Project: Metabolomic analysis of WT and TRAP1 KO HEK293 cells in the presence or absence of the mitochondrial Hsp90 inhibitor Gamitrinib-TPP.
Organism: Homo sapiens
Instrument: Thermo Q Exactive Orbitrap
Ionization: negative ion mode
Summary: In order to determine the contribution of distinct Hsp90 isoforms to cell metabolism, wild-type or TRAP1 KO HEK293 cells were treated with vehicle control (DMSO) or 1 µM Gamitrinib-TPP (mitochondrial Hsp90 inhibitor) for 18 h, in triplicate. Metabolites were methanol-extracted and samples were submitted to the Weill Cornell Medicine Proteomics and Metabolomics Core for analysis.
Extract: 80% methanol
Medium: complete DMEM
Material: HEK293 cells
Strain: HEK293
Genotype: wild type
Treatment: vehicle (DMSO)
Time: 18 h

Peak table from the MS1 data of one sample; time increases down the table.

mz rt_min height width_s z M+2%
323.079 10.19 2.6e5 12 - -
179.048 10.19 1.7e5 39 - -
91.029 10.19 9.4e4 45 - -
341.072 10.19 7.0e4 13 - -
154.051 10.19 6.7e4 122 - -
440.128 10.19 6.7e4 9 - -
166.062 10.19 6.2e4 13 - -
284.110 10.19 5.4e4 8 - -
244.056 10.19 5.1e4 33 - -
402.160 10.19 4.9e4 7 - -
401.076 10.19 4.7e4 29 - -
312.823 10.19 3.7e4 8 - -
298.101 10.21 2.0e5 5 - -
269.088 10.21 1.1e5 37 - -
249.121 10.21 1.0e5 11 - -
322.083 10.21 8.4e4 13 - -
97.030 10.21 8.2e4 45 - -
276.040 10.21 7.4e4 19 - -
577.207 10.21 6.4e4 9 - -
119.031 10.21 4.9e4 36 - -
307.104 10.21 4.8e4 13 - -
178.994 10.21 4.4e4 15 - -
139.999 10.21 4.0e4 24 - -
346.126 10.21 3.8e4 10 - -
144.041 10.21 3.7e4 41 - -
297.108 10.21 3.7e4 13 - -
179.014 10.21 3.5e4 48 - -
154.087 10.23 1.8e5 32 - -
232.065 10.23 1.1e5 34 - -
203.029 10.23 7.9e4 15 - -
221.025 10.23 7.5e4 35 - -
298.247 10.23 5.2e4 13 - -
179.119 10.23 5.1e4 28 - -
424.154 10.25 2.9e5 12 - -
114.028 10.25 2.5e5 39 - -
118.057 10.25 1.9e5 17 - -
118.045 10.25 1.3e5 14 - -
118.086 10.25 1.3e5 11 - -
260.063 10.25 7.1e4 17 - -
460.166 10.25 6.4e4 6 - -
435.109 10.25 6.2e4 15 - -
293.084 10.25 5.6e4 12 - -
390.148 10.25 5.1e4 6 - -
165.031 10.25 4.5e4 29 - -
179.120 10.25 4.0e4 17 - -
380.190 10.25 3.8e4 8 - -
277.104 10.25 3.4e4 5 - -
272.099 10.25 2.7e4 11 - -
268.104 10.27 3.4e5 14 - -
112.052 10.27 1.8e5 23 - -
305.104 10.27 1.4e5 11 - -
74.530 10.27 1.0e5 15 - -
178.007 10.27 1.0e5 13 - -
154.055 10.27 9.9e4 7 - -
257.176 10.27 5.6e4 22 - -
162.077 10.27 5.4e4 12 - -
159.030 10.27 4.7e4 9 - -
136.052 10.27 4.7e4 19 - -
179.036 10.27 4.6e4 33 - -
288.056 10.27 4.2e4 9 - -
114.031 10.27 4.0e4 11 - -
307.114 10.29 3.7e5 12 1 -
353.106 10.29 2.3e5 13 - -
412.143 10.29 1.7e5 11 - -
287.077 10.29 1.3e5 12 - -
222.062 10.29 8.2e4 35 - -
214.039 10.29 6.7e4 16 - -
565.196 10.29 4.9e4 5 - -
259.005 10.29 4.7e4 12 - -
858.944 10.29 4.1e4 13 - -
155.059 10.31 2.3e5 13 - -
221.067 10.31 1.4e5 29 - -
277.033 10.31 1.1e5 42 - -
187.061 10.31 5.1e4 18 - -
494.145 10.31 4.7e4 7 - -
369.079 10.31 3.9e4 6 - -
162.031 10.31 3.5e4 14 - -
282.057 10.33 2.8e5 13 1 -
176.010 10.33 2.3e5 13 - -
119.048 10.33 2.2e5 17 - -
341.094 10.33 1.9e5 10 - -
216.028 10.33 1.5e5 13 - -
158.043 10.33 1.1e5 13 - -
202.083 10.33 9.4e4 8 - -
301.122 10.33 7.9e4 15 - -
263.114 10.33 7.7e4 23 - -
275.065 10.33 7.5e4 8 - -
186.038 10.33 7.4e4 13 - -
151.040 10.33 7.3e4 47 - -
118.066 10.33 5.9e4 8 - -
319.100 10.33 5.3e4 11 - -
127.004 10.33 5.2e4 39 - -
377.106 10.33 4.4e4 7 - -
239.040 10.33 4.3e4 8 - -
209.054 10.33 4.3e4 13 - -
196.028 10.33 4.3e4 13 - -
139.040 10.33 4.0e4 7 - -
295.102 10.35 4.2e5 11 1 -
331.113 10.35 1.5e5 12 - -
170.043 10.35 1.4e5 17 - -
